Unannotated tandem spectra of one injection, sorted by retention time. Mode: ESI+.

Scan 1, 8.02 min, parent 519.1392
{"mass_to_charge": [147.0662, 149.0451, 167.0566, 223.0643, 225.0419, 239.0952, 281.0536, 282.0518, 299.0631, 300.0647, 301.0659, 326.9649, 344.9815, 359.0307, 415.0351, 416.0410, 417.0352, 517.4280], "height": [205, 307, 239, 60, 71, 135, 265, 67, 999, 192, 81, 68, 113, 155, 234, 106, 58, 63]}

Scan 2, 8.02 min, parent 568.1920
{"mass_to_charge": [149.0452, 207.0327, 223.0623, 225.0416, 226.0437, 237.0797, 239.0772, 267.0010, 281.0513, 285.0095, 299.0632, 300.0623, 355.0750, 356.0711, 371.1008, 372.1033, 415.0324, 565.3352], "height": [185, 413, 517, 450, 178, 999, 157, 168, 345, 225, 654, 230, 476, 305, 340, 310, 197, 408]}

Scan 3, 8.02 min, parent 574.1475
{"mass_to_charge": [99.0453, 123.0768, 138.1019, 181.0861, 197.0763, 209.0772, 223.0900, 233.0133, 239.0759, 253.1040, 255.1181, 285.1422, 307.3192, 330.1590, 347.1931, 375.1053, 572.2768, 574.1472], "height": [42, 39, 42, 44, 50, 69, 38, 44, 60, 68, 43, 56, 40, 44, 42, 54, 40, 999]}

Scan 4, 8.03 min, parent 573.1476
{"mass_to_charge": [123.0423, 179.0701, 204.9919, 207.0324, 223.0661, 224.0657, 225.0604, 237.0800, 238.0815, 239.0779, 283.0533, 356.0777, 357.0698, 371.1089, 373.0989, 417.0352, 571.2738, 573.1472], "height": [39, 27, 24, 33, 31, 32, 48, 25, 39, 43, 41, 33, 28, 27, 60, 31, 25, 999]}

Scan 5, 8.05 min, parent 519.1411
{"mass_to_charge": [139.0773, 147.0668, 149.0459, 167.0556, 223.0644, 239.1034, 248.9884, 281.0511, 282.0549, 283.0283, 299.0641, 300.0647, 301.0643, 344.9740, 359.0280, 415.0384, 416.0381, 417.0398], "height": [76, 236, 245, 151, 106, 127, 89, 272, 118, 129, 999, 182, 93, 116, 111, 264, 79, 114]}

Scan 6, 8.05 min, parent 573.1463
{"mass_to_charge": [121.0634, 123.0397, 151.0475, 155.9509, 165.0600, 177.0963, 179.1097, 195.1042, 197.0793, 215.1251, 253.1030, 255.1325, 301.0630, 355.0681, 375.1011, 385.2041, 571.4742, 573.1462], "height": [170, 126, 160, 89, 95, 129, 112, 104, 305, 104, 108, 176, 120, 149, 126, 106, 153, 999]}

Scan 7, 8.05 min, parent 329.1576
{"mass_to_charge": [123.0439, 123.0846, 125.0230, 156.1002, 195.1021, 195.1426, 197.0778, 205.0842, 232.8613, 251.1238, 253.1110, 255.1203, 263.9038, 265.0806, 277.1824, 327.1539, 327.1737, 329.1568], "height": [491, 111, 124, 108, 186, 140, 694, 108, 108, 178, 122, 413, 146, 122, 108, 224, 251, 999]}

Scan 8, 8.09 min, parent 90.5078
{"mass_to_charge": [77.9983, 78.9985, 84.9436, 87.0026, 88.0045], "height": [163, 233, 97, 264, 999]}

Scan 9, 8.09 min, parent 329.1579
{"mass_to_charge": [80.0231, 95.0528, 111.1188, 128.9659, 137.0565, 151.1570, 156.9719, 183.0656, 184.0679, 187.1455, 191.1014, 197.0804, 197.1786, 263.9014, 291.2318, 327.1344, 327.1909, 329.1617], "height": [120, 123, 110, 112, 379, 110, 154, 154, 112, 131, 154, 115, 131, 118, 110, 165, 157, 999]}

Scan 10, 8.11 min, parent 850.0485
{"mass_to_charge": [123.0407, 166.9588, 197.0784, 211.0952, 236.9623, 245.9383, 255.1211, 299.9228, 320.9229, 348.9756, 445.3590, 459.2105, 489.2398, 675.9875, 808.0034, 809.0061, 847.4890, 850.0417], "height": [168, 131, 81, 77, 76, 67, 74, 78, 90, 74, 67, 74, 71, 219, 999, 403, 63, 170]}

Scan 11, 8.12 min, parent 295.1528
{"mass_to_charge": [123.0413, 123.0759, 165.0881, 177.0911, 181.0855, 211.9695, 221.1178, 225.0422, 234.1184, 237.1122, 238.1095, 266.9962, 276.9932, 281.0554, 283.0330, 293.1430, 293.1753, 295.1554], "height": [242, 155, 206, 210, 368, 155, 306, 284, 232, 438, 174, 239, 177, 538, 203, 332, 364, 999]}

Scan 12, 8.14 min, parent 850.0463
{"mass_to_charge": [97.0645, 99.0421, 123.0403, 125.0184, 177.0952, 197.0796, 207.9203, 227.9290, 245.9375, 248.9168, 253.1095, 255.0295, 543.9570, 675.9815, 807.9995, 809.0078, 847.4127, 850.0542], "height": [72, 74, 72, 70, 71, 83, 62, 114, 117, 60, 122, 83, 77, 93, 999, 193, 90, 169]}

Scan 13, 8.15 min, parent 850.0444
{"mass_to_charge": [123.0432, 167.9394, 197.0785, 211.0963, 212.9135, 227.9400, 232.9225, 238.9563, 245.9365, 255.1214, 257.9339, 455.1795, 457.2344, 675.9909, 807.9177, 807.9993, 809.0039, 850.0385], "height": [183, 69, 156, 67, 77, 67, 69, 94, 75, 220, 79, 74, 67, 222, 93, 999, 199, 214]}

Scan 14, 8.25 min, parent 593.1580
{"mass_to_charge": [147.0660, 149.0455, 167.0564, 221.0865, 239.0951, 240.0969, 281.0533, 299.0623, 326.9658, 327.9679, 355.0723, 356.0709, 400.9865, 415.0377, 417.0384, 418.9988, 419.9983, 489.0564], "height": [389, 959, 608, 404, 999, 199, 210, 911, 241, 201, 599, 281, 260, 578, 195, 753, 322, 254]}

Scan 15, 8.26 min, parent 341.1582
{"mass_to_charge": [97.0641, 111.0788, 123.0762, 139.0753, 157.1376, 164.0844, 183.0704, 197.0726, 202.1390, 209.0814, 260.0441, 296.6873, 297.2504, 321.1806, 339.1400, 339.1777, 339.3547, 341.1597], "height": [145, 164, 259, 191, 145, 145, 168, 175, 168, 324, 145, 156, 168, 236, 263, 290, 259, 999]}

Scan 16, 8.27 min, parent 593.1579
{"mass_to_charge": [147.0676, 149.0459, 167.0557, 221.0868, 225.0425, 239.0975, 240.0985, 299.0639, 300.0636, 310.3093, 344.9752, 355.0699, 356.0726, 400.9915, 415.0385, 416.0407, 418.9968, 489.0543], "height": [592, 780, 999, 490, 287, 912, 267, 660, 287, 260, 282, 828, 265, 303, 673, 430, 729, 306]}

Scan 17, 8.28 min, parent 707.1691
{"mass_to_charge": [223.0689, 225.0466, 226.0414, 282.0508, 285.0122, 299.0703, 301.0572, 355.0707, 356.0680, 357.0600, 358.0655, 371.1049, 372.1033, 373.0956, 431.0902, 447.1186, 705.3742, 707.1701], "height": [27, 53, 38, 27, 33, 29, 28, 30, 41, 31, 26, 26, 41, 41, 47, 30, 37, 999]}

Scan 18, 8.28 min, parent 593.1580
{"mass_to_charge": [149.0475, 167.0538, 239.0954, 268.9801, 299.0603, 300.0659, 310.3116, 311.3234, 326.9666, 327.3399, 355.0762, 384.9629, 400.9835, 402.9691, 415.0340, 418.9978, 489.0429, 591.3038], "height": [426, 275, 557, 165, 335, 244, 999, 178, 232, 345, 358, 165, 440, 292, 199, 348, 221, 269]}

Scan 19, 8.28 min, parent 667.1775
{"mass_to_charge": [147.0657, 149.0456, 167.0575, 191.0003, 207.0330, 221.0847, 225.0442, 239.0982, 283.2649, 285.0096, 299.0621, 341.0196, 355.0724, 359.0301, 360.0300, 429.0894, 430.0905, 431.0922], "height": [297, 201, 230, 131, 196, 169, 338, 306, 126, 233, 215, 219, 439, 725, 217, 999, 347, 160]}

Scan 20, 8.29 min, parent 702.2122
{"mass_to_charge": [207.0330, 223.0641, 225.0430, 265.0240, 266.9991, 281.0530, 285.0099, 297.0863, 299.0627, 355.0701, 359.0294, 371.1024, 372.1046, 373.1025, 429.0893, 430.0909, 445.1204, 446.1209], "height": [471, 492, 557, 192, 280, 413, 332, 222, 570, 933, 197, 999, 339, 264, 476, 206, 469, 205]}

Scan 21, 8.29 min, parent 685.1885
{"mass_to_charge": [149.0449, 167.0584, 207.0331, 223.0641, 225.0441, 267.0018, 281.0519, 285.0102, 299.0634, 355.0721, 356.0700, 359.0328, 371.1027, 372.1048, 373.0964, 429.0887, 430.0908, 445.1251], "height": [459, 305, 542, 902, 842, 482, 621, 789, 668, 999, 453, 819, 993, 349, 311, 957, 492, 615]}

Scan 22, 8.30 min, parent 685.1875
{"mass_to_charge": [149.0462, 207.0341, 223.0648, 225.0434, 267.0007, 281.0518, 285.0119, 299.0616, 341.0199, 355.0714, 356.0703, 359.0303, 371.1012, 372.1042, 429.0889, 430.0905, 431.0857, 445.1204], "height": [411, 469, 659, 999, 500, 339, 571, 624, 238, 895, 324, 738, 864, 250, 867, 355, 201, 355]}

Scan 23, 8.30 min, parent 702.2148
{"mass_to_charge": [191.0022, 207.0339, 223.0640, 225.0437, 267.0005, 281.0519, 283.0316, 285.0102, 297.0835, 299.0624, 355.0713, 356.0730, 359.0299, 371.1037, 372.1054, 429.0903, 430.0922, 445.1209], "height": [149, 443, 527, 634, 374, 285, 165, 190, 319, 720, 728, 182, 219, 999, 278, 423, 185, 268]}

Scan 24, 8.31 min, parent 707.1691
{"mass_to_charge": [207.0336, 223.0644, 224.0658, 225.0450, 266.9994, 268.9988, 297.0858, 299.0622, 355.0716, 356.0685, 357.0741, 371.1071, 372.1065, 373.1014, 429.0869, 431.0864, 445.1205, 707.1700], "height": [24, 17, 16, 18, 16, 19, 19, 21, 27, 21, 26, 39, 32, 52, 19, 35, 18, 999]}

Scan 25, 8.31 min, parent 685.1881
{"mass_to_charge": [147.0665, 149.0454, 207.0314, 223.0645, 225.0431, 267.0011, 281.0536, 285.0117, 297.0840, 299.0649, 341.0156, 355.0692, 356.0742, 359.0300, 371.1004, 429.0905, 430.0908, 445.1249], "height": [190, 196, 372, 668, 770, 455, 391, 462, 232, 437, 280, 999, 237, 462, 592, 795, 300, 358]}

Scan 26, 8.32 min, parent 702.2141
{"mass_to_charge": [191.0018, 207.0333, 223.0661, 225.0448, 266.9997, 268.9953, 281.0525, 285.0095, 297.0816, 299.0612, 355.0724, 359.0259, 371.1027, 372.0993, 429.0921, 431.0865, 445.1274, 446.1288], "height": [304, 313, 678, 845, 317, 212, 553, 350, 292, 824, 697, 269, 999, 276, 390, 231, 231, 209]}

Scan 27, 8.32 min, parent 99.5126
{"mass_to_charge": [78.9989, 81.0324, 83.0864, 88.0067, 89.0021, 93.0016, 97.0114, 98.0075], "height": [156, 156, 255, 450, 562, 156, 999, 272]}

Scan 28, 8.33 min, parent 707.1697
{"mass_to_charge": [137.0534, 137.0918, 224.0738, 255.1271, 263.1637, 271.1163, 311.1475, 329.1650, 356.0768, 373.0989, 374.3269, 403.2010, 433.0809, 579.9872, 704.5008, 705.4166, 705.5632, 707.1705], "height": [69, 51, 70, 81, 51, 62, 79, 64, 49, 53, 57, 98, 51, 77, 62, 70, 55, 999]}

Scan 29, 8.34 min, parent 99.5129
{"mass_to_charge": [83.0857, 84.9967, 88.0063, 89.0027, 89.0368, 97.0102, 98.0070], "height": [82, 100, 338, 256, 59, 999, 277]}

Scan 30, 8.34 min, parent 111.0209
{"mass_to_charge": [78.9991, 79.9967, 83.9962, 87.0052, 88.0048, 89.0031, 90.0022, 91.0082, 93.1164, 96.9837, 97.0107, 98.0062, 98.9600, 98.9975, 100.0146, 106.0158, 107.0129, 109.0190], "height": [460, 70, 93, 25, 752, 268, 26, 25, 28, 24, 999, 310, 40, 52, 107, 210, 77, 74]}

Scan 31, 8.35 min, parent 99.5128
{"mass_to_charge": [83.0826, 83.9954, 88.0065, 89.0033, 92.9485, 97.0086, 98.0100], "height": [166, 162, 999, 315, 153, 717, 688]}

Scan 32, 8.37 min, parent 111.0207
{"mass_to_charge": [78.9996, 79.9962, 83.9975, 87.0031, 88.0047, 89.0025, 93.0026, 96.0093, 97.0100, 98.0046, 98.9985, 100.0131, 100.9960, 101.0130, 106.0153, 106.0516, 107.0127, 109.0182], "height": [432, 52, 156, 43, 905, 165, 79, 32, 999, 286, 41, 148, 30, 32, 410, 27, 41, 104]}

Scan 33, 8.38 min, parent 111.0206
{"mass_to_charge": [78.9993, 83.9975, 87.0039, 88.0044, 89.0020, 91.0089, 93.0018, 97.0102, 98.0043, 100.0149, 101.0113, 106.0155, 107.0123, 109.0184], "height": [371, 61, 43, 647, 196, 30, 27, 999, 237, 71, 68, 371, 69, 92]}

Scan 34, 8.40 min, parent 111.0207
{"mass_to_charge": [78.9996, 79.9974, 83.9956, 84.9471, 88.0051, 89.0034, 93.0027, 94.0014, 97.0101, 98.0076, 99.0040, 100.0150, 105.9432, 106.0160, 107.0140, 109.0191], "height": [267, 50, 73, 27, 938, 206, 39, 24, 999, 300, 22, 160, 27, 439, 30, 169]}

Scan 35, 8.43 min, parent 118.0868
{"mass_to_charge": [76.9329, 93.9595, 94.9454, 104.9408, 118.0889], "height": [44, 71, 45, 39, 999]}

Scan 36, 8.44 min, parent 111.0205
{"mass_to_charge": [78.9988, 79.9969, 83.9971, 88.0043, 89.0017, 91.0101, 93.0024, 93.0329, 96.0089, 97.0100, 98.0067, 99.0055, 100.0158, 101.0113, 106.0152, 107.0123, 109.0203], "height": [194, 41, 65, 616, 241, 41, 27, 21, 23, 999, 233, 28, 106, 74, 584, 172, 117]}

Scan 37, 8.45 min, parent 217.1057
{"mass_to_charge": [81.0705, 97.0656, 99.0444, 110.1057, 129.9736, 133.9349, 135.9276, 163.1631, 167.0702, 194.9962, 217.1033], "height": [132, 88, 82, 60, 132, 170, 85, 74, 96, 77, 999]}

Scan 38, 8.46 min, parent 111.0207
{"mass_to_charge": [78.9994, 79.9981, 83.9977, 87.0060, 88.0047, 89.0029, 93.0016, 97.0098, 98.0055, 98.9614, 98.9987, 100.0136, 101.0132, 106.0149, 107.0143, 109.0196], "height": [226, 124, 122, 50, 861, 103, 108, 999, 246, 34, 32, 131, 29, 364, 77, 64]}

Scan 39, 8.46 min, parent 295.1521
{"mass_to_charge": [97.1005, 123.0414, 137.0559, 137.0991, 177.0886, 183.0652, 192.1161, 207.0999, 223.0959, 235.1302, 237.1081, 248.9930, 267.0007, 281.0499, 283.0301, 293.1411, 293.1683, 295.1530], "height": [289, 482, 301, 380, 289, 250, 295, 261, 318, 358, 307, 324, 397, 386, 551, 687, 335, 999]}

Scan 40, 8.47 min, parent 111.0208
{"mass_to_charge": [78.9993, 79.9973, 83.9971, 88.0048, 89.0030, 93.0022, 97.0101, 98.0068, 100.0133, 101.0116, 106.0155, 107.0121, 109.0207], "height": [266, 24, 72, 789, 83, 36, 999, 128, 124, 65, 298, 77, 41]}

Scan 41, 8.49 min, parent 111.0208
{"mass_to_charge": [78.9996, 79.9964, 83.9967, 84.9961, 87.0048, 88.0046, 89.0037, 94.0010, 97.0104, 97.9532, 98.0072, 98.9618, 100.0130, 101.0134, 106.0148, 107.0140, 109.0179], "height": [200, 22, 100, 35, 66, 692, 76, 36, 999, 21, 204, 33, 143, 64, 372, 53, 164]}

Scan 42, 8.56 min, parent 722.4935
{"mass_to_charge": [123.0399, 235.1310, 251.0492, 327.0784, 328.0829, 383.1421, 419.2003, 439.2078, 495.2648, 496.2675, 551.3338, 552.3304, 607.3939, 608.3976, 663.4512, 664.4575, 685.4375, 686.4386], "height": [100, 59, 60, 249, 126, 189, 75, 304, 419, 285, 105, 61, 195, 97, 548, 308, 999, 202]}

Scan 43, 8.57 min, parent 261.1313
{"mass_to_charge": [93.0716, 114.9655, 119.0862, 121.1073, 123.0807, 133.0641, 139.1044, 153.0889, 170.1111, 177.0765, 183.0990, 183.1383, 191.0116, 197.1200, 217.8913, 225.0025, 227.0258, 261.1306], "height": [82, 155, 121, 98, 98, 90, 152, 107, 96, 107, 98, 113, 87, 84, 82, 115, 79, 999]}

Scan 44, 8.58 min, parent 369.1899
{"mass_to_charge": [91.0571, 99.0430, 109.1035, 123.0426, 123.0818, 125.0218, 163.1136, 181.0828, 183.0660, 197.0796, 237.1109, 250.9855, 251.0898, 268.9791, 285.0138, 355.0704, 367.1718, 369.1907], "height": [292, 146, 214, 999, 234, 156, 195, 279, 315, 221, 185, 152, 169, 256, 182, 334, 506, 513]}

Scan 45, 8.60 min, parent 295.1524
{"mass_to_charge": [121.0620, 123.0428, 165.0877, 179.0721, 190.9998, 205.0202, 205.0900, 221.1119, 223.0908, 235.1297, 248.9918, 249.2240, 265.0232, 266.9970, 279.2421, 281.0553, 293.1757, 295.1544], "height": [174, 341, 200, 178, 418, 258, 182, 301, 367, 334, 265, 182, 193, 621, 189, 349, 821, 999]}

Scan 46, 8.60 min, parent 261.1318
{"mass_to_charge": [115.9643, 123.0800, 132.9864, 139.0829, 145.0641, 155.1064, 162.0943, 174.9926, 176.9886, 183.0839, 198.1680, 209.1572, 227.0155, 231.9012, 244.0605, 244.1157, 245.1021, 261.1310], "height": [49, 176, 75, 93, 75, 79, 60, 90, 77, 73, 75, 53, 53, 46, 55, 88, 40, 999]}

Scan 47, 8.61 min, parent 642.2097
{"mass_to_charge": [97.0648, 223.0611, 225.0464, 237.0803, 265.0206, 267.0059, 281.0537, 285.0133, 297.0853, 299.0623, 355.0727, 356.0721, 357.0660, 358.0673, 371.1001, 445.1206, 639.3342, 640.4503], "height": [306, 319, 320, 999, 201, 353, 205, 334, 241, 492, 868, 460, 194, 200, 366, 271, 220, 301]}

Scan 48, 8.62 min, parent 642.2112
{"mass_to_charge": [135.0791, 165.0512, 197.0764, 207.0339, 209.0778, 223.0641, 237.0807, 239.0690, 240.0959, 259.1826, 267.0100, 285.0112, 299.0585, 329.1627, 355.0656, 356.0704, 371.1102, 372.1074], "height": [203, 203, 264, 422, 501, 452, 999, 197, 200, 197, 361, 383, 601, 313, 358, 346, 468, 771]}

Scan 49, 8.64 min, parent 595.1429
{"mass_to_charge": [113.0639, 123.0412, 137.0598, 149.0491, 181.0838, 285.0162, 285.1428, 310.3128, 327.3369, 355.0745, 356.0765, 401.9851, 415.0398, 419.0016, 489.0572, 592.5785, 593.3369, 593.5995], "height": [355, 412, 451, 539, 394, 408, 403, 999, 508, 990, 570, 609, 430, 811, 399, 447, 456, 399]}

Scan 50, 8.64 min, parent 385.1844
{"mass_to_charge": [97.0661, 123.0426, 125.0211, 137.0605, 141.0576, 158.1068, 183.0658, 191.0000, 197.0805, 207.0327, 209.0131, 209.0796, 223.0628, 225.0443, 255.1224, 299.0608, 383.2031, 385.1802], "height": [258, 317, 166, 312, 200, 168, 214, 536, 324, 307, 171, 163, 268, 999, 295, 366, 285, 721]}

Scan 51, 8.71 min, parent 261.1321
{"mass_to_charge": [105.0660, 154.0837, 157.0862, 159.0842, 159.9801, 173.0559, 216.0623, 230.9805, 245.0016, 261.1308], "height": [121, 140, 97, 91, 70, 115, 56, 62, 78, 999]}

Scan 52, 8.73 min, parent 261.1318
{"mass_to_charge": [95.0502, 136.1239, 137.0957, 139.0773, 145.9816, 174.9893, 178.1273, 205.0805, 205.9822, 210.8984, 221.0767, 223.0613, 225.1442, 238.2351, 247.0949, 251.1081, 261.1313], "height": [53, 64, 60, 75, 59, 46, 35, 41, 34, 85, 51, 66, 62, 30, 50, 35, 999]}

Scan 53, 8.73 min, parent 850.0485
{"mass_to_charge": [99.0454, 123.0415, 169.0484, 175.9897, 191.1110, 197.0786, 209.0746, 223.0958, 227.9266, 228.9089, 245.9386, 248.9163, 317.9345, 403.1912, 419.1877, 675.9696, 808.0026, 809.0043], "height": [85, 49, 49, 62, 55, 63, 81, 53, 119, 99, 159, 66, 100, 53, 51, 70, 999, 122]}

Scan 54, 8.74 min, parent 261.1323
{"mass_to_charge": [95.0908, 101.0595, 105.0678, 111.0666, 134.9762, 152.0432, 160.9562, 161.0735, 163.0646, 177.0943, 179.1046, 203.0692, 206.1194, 233.8917, 241.1883, 244.1146, 254.9109, 261.1304], "height": [77, 60, 59, 50, 59, 62, 59, 57, 42, 38, 67, 37, 38, 54, 62, 72, 42, 999]}

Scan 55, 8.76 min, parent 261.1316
{"mass_to_charge": [109.0996, 115.0775, 131.0824, 138.1028, 140.9475, 144.9816, 145.0306, 167.1110, 174.9886, 180.9843, 189.9515, 223.0458, 235.8948, 240.8718, 261.1286], "height": [55, 51, 74, 97, 43, 45, 99, 66, 41, 55, 43, 80, 80, 60, 999]}

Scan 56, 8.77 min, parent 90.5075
{"mass_to_charge": [88.0047, 89.0013], "height": [999, 111]}

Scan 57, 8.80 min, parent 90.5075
{"mass_to_charge": [78.9986, 83.9975, 87.0022, 88.0058], "height": [461, 389, 221, 999]}

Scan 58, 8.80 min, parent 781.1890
{"mass_to_charge": [123.0432, 207.0324, 223.0647, 225.0446, 226.0446, 267.0021, 281.0509, 299.0653, 301.0607, 356.0710, 357.0655, 371.1040, 372.1054, 373.0985, 431.0893, 447.1218, 693.9873, 781.1901], "height": [149, 128, 133, 107, 83, 98, 103, 147, 158, 86, 129, 159, 105, 136, 107, 86, 194, 999]}

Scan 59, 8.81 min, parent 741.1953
{"mass_to_charge": [147.0673, 149.0457, 167.0565, 225.0446, 239.0957, 267.0011, 281.0530, 299.0627, 300.0646, 301.0588, 355.0706, 359.0284, 415.0377, 416.0375, 429.0914, 430.0918, 503.1071, 504.1089], "height": [139, 304, 179, 140, 270, 124, 233, 999, 207, 108, 203, 276, 222, 121, 308, 102, 212, 110]}

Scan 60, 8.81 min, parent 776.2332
{"mass_to_charge": [207.0294, 223.0642, 225.0421, 266.9982, 281.0511, 285.0110, 297.0812, 299.0628, 341.0205, 355.0711, 356.0747, 371.1029, 372.1042, 373.0952, 429.0853, 445.1157, 446.1242, 503.1165], "height": [262, 350, 500, 335, 333, 508, 417, 999, 251, 571, 227, 959, 430, 243, 333, 430, 221, 234]}

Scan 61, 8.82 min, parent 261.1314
{"mass_to_charge": [114.9684, 115.0719, 121.0621, 123.0733, 137.0977, 155.0676, 157.0652, 171.0940, 194.9989, 201.1430, 204.0610, 209.0121, 227.1488, 233.0352, 243.8881, 259.2316, 261.1350], "height": [97, 72, 74, 78, 81, 44, 72, 76, 81, 58, 51, 51, 65, 74, 42, 30, 999]}

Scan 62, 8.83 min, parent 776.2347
{"mass_to_charge": [137.0566, 207.0336, 223.0636, 225.0447, 267.0005, 281.0495, 285.0104, 287.0089, 299.0630, 300.0634, 355.0697, 356.0695, 371.1002, 372.1046, 373.1009, 429.0914, 445.1179, 693.9962], "height": [246, 256, 478, 515, 434, 367, 388, 258, 466, 369, 724, 388, 999, 315, 299, 319, 383, 365]}

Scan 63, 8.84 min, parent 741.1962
{"mass_to_charge": [147.0673, 149.0466, 167.0541, 209.0767, 239.0946, 240.0976, 281.0531, 283.0312, 299.0633, 300.0615, 329.1590, 341.0181, 355.0648, 359.0290, 415.0356, 429.0908, 503.1116, 504.1127], "height": [169, 140, 208, 116, 218, 116, 199, 132, 999, 178, 116, 124, 187, 156, 190, 356, 140, 128]}

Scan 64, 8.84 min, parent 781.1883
{"mass_to_charge": [97.0681, 123.0424, 168.0719, 197.0778, 209.0765, 226.0570, 243.9466, 245.9365, 281.0558, 329.1588, 337.1617, 373.1065, 403.1917, 435.2245, 693.9899, 694.9899, 736.0484, 781.1958], "height": [306, 853, 284, 546, 391, 351, 395, 360, 391, 471, 293, 475, 320, 298, 999, 338, 462, 883]}

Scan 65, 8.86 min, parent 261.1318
{"mass_to_charge": [75.0430, 90.9508, 115.0775, 117.0602, 160.9528, 162.0849, 188.1156, 189.0893, 194.9097, 261.1327], "height": [75, 45, 94, 42, 47, 78, 59, 71, 52, 999]}

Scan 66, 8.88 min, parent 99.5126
{"mass_to_charge": [83.0871, 84.9416, 88.0047, 97.0098], "height": [255, 113, 539, 999]}

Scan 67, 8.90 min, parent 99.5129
{"mass_to_charge": [83.0866, 88.0051, 88.0369, 89.0029, 97.0108], "height": [116, 523, 65, 262, 999]}

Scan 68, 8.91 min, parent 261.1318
{"mass_to_charge": [85.0610, 99.0795, 105.0723, 111.0795, 115.0390, 116.9561, 119.9568, 125.0809, 126.9713, 132.9835, 136.0723, 170.9979, 175.0861, 179.0666, 197.1554, 219.8930, 223.1668, 261.1326], "height": [74, 74, 87, 68, 68, 61, 78, 91, 89, 55, 68, 70, 102, 55, 63, 72, 55, 999]}

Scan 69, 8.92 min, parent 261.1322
{"mass_to_charge": [97.0638, 107.0850, 117.0306, 120.0866, 123.0824, 125.0530, 127.9698, 161.0966, 162.0911, 166.1376, 178.9442, 183.0654, 185.1144, 206.0017, 207.1079, 251.8986, 253.9049, 261.1316], "height": [61, 50, 58, 53, 40, 67, 52, 41, 49, 44, 53, 75, 52, 41, 67, 52, 56, 999]}

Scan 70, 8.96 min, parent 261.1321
{"mass_to_charge": [101.0591, 115.0758, 115.9681, 140.1733, 140.9783, 155.1051, 163.0832, 183.1066, 189.0138, 193.0059, 196.9717, 197.1138, 201.1088, 207.1052, 232.8726, 261.1313], "height": [37, 47, 67, 34, 30, 76, 43, 33, 38, 46, 51, 34, 37, 31, 47, 999]}

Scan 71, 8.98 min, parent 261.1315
{"mass_to_charge": [83.0543, 123.0781, 131.0859, 147.0819, 153.0899, 161.1227, 167.0141, 176.0012, 180.0219, 189.9485, 200.0674, 217.0385, 217.0916, 218.1446, 244.1451, 245.8795, 259.1550, 261.1337], "height": [47, 47, 39, 40, 56, 48, 51, 43, 39, 43, 48, 34, 70, 42, 52, 50, 36, 999]}

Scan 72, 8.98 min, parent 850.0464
{"mass_to_charge": [123.0425, 175.9894, 197.0795, 227.9252, 228.9114, 230.9254, 245.9395, 246.9248, 248.9152, 299.9303, 319.9416, 359.9467, 675.9825, 695.9895, 808.0034, 809.0044, 846.3979, 847.4297], "height": [170, 80, 98, 67, 186, 67, 94, 73, 77, 85, 90, 70, 120, 78, 999, 230, 66, 161]}

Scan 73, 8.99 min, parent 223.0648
{"mass_to_charge": [82.9613, 83.9306, 97.0671, 123.0791, 123.1192, 124.0833, 159.9412, 164.9860, 177.0562, 189.0226, 191.0025, 193.1173, 196.9779, 200.9724, 207.0311, 208.0368, 209.0245, 223.0634], "height": [132, 154, 154, 132, 190, 150, 143, 132, 161, 190, 906, 175, 240, 308, 999, 186, 200, 953]}

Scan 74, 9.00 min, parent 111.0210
{"mass_to_charge": [78.9988, 79.9977, 83.9971, 88.0047, 89.0028, 93.0035, 94.0007, 97.0100, 97.0716, 98.0058, 98.9633, 100.0132, 100.9581, 101.0109, 103.9471, 106.0152, 107.0144, 109.0181], "height": [232, 64, 92, 833, 95, 46, 36, 999, 22, 223, 25, 142, 22, 37, 26, 376, 39, 113]}

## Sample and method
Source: Eggerthella lenta
Mass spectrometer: maXis
Preparation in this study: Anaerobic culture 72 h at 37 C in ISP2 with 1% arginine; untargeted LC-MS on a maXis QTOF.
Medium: ISP2 with 1% arginine
Method: maXis
Strain: MR1n12
Setting: anaerobic, 37 C
Time: 72 h
Title: UCSF E lenta cultures of 30 isolates
